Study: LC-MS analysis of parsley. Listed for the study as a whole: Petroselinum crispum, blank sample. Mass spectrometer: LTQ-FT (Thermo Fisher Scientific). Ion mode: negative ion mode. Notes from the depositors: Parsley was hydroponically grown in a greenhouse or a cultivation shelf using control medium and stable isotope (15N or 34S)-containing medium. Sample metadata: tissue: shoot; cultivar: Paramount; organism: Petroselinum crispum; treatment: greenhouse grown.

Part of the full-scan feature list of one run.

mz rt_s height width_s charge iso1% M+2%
635.332 2921 4.0e4 13 - - -
381.056 2921 2.3e4 18 - - -
315.732 2921 1.8e4 47 - - -
785.345 2923 6.9e4 14 1 36 -
613.901 2923 4.7e4 17 - - -
480.455 2923 4.5e4 31 - - -
974.682 2923 2.4e4 18 - - -
789.304 2923 2.4e4 26 - - -
581.596 2926 6.8e4 12 - - -
526.207 2926 6.4e4 15 - - -
650.017 2926 6.3e4 10 - - -
736.684 2926 4.2e4 14 - - -
552.521 2926 3.9e4 17 - - -
1381.243 2926 3.8e4 14 - - -
442.016 2926 3.0e4 29 - - -
850.015 2926 2.7e4 14 - - -
356.468 2926 2.5e4 24 - - -
613.251 2926 2.4e4 12 - - -
606.141 2926 2.3e4 17 - - -
831.221 2926 2.3e4 40 1 55 -
129.831 2926 2.0e4 10 - - -
480.446 2926 1.8e4 30 - - -
613.909 2929 5.0e4 15 - - -
695.350 2929 4.7e4 17 1 34 -
690.646 2929 4.6e4 15 - - -
777.225 2929 4.1e4 15 1 44 -
1105.008 2929 3.1e4 14 - - -
269.046 2929 2.9e4 42 - - -
523.183 2929 2.9e4 17 - - -
409.275 2929 2.8e4 22 - - -
489.104 2929 2.1e4 12 - - -
334.864 2929 2.0e4 54 - - -
920.845 2929 2.0e4 17 - - -
552.516 2931 4.0e4 21 - - -
1141.363 2931 2.7e4 12 - - -
533.094 2931 2.6e4 10 - - -
526.197 2931 2.2e4 19 - - -
1111.259 2931 2.1e4 38 - - -
650.003 2931 2.0e4 30 - - -
1227.779 2931 1.9e4 14 - - -
